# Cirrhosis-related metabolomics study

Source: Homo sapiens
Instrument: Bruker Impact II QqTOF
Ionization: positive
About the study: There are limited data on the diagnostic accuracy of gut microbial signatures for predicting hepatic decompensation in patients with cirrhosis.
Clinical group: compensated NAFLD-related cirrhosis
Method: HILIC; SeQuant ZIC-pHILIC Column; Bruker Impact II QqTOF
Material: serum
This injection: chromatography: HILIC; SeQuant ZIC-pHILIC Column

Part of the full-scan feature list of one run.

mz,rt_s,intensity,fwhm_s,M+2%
905.624,238,1.6e3,48,-
728.678,238,1.4e3,27,-
923.640,238,1.3e3,30,-
874.207,238,1.2e3,15,-
757.863,238,1.0e3,50,-
779.542,238,9.4e2,45,-
737.512,238,9.1e2,50,-
792.154,241,2.6e3,74,-
719.003,241,1.9e3,56,-
763.134,241,1.5e3,110,-
745.716,241,1.4e3,33,-
871.207,241,1.4e3,39,-
820.972,241,1.4e3,110,-
801.555,241,1.3e3,65,-
836.383,241,1.3e3,53,-
803.365,241,1.3e3,92,-
709.329,241,1.3e3,91,-
804.360,241,1.2e3,77,-
459.259,241,1.2e3,21,-
778.141,241,1.1e3,68,-
677.475,241,1.1e3,24,-
728.304,241,1.1e3,33,-
926.643,241,1.0e3,24,-
876.811,241,9.9e2,45,-
751.126,244,2.1e3,125,-
780.147,244,2.0e3,62,-
827.376,244,2.0e3,77,-
754.327,244,1.9e3,128,-
768.936,244,1.9e3,131,-
794.757,244,1.9e3,119,-
832.979,244,1.7e3,51,-
810.163,244,1.6e3,54,-
769.136,244,1.6e3,68,-
763.335,244,1.6e3,110,-
844.390,244,1.5e3,45,-
739.918,244,1.5e3,104,-
826.577,244,1.4e3,71,-
828.574,244,1.2e3,39,-
718.838,244,1.2e3,56,-
842.184,244,1.2e3,42,-
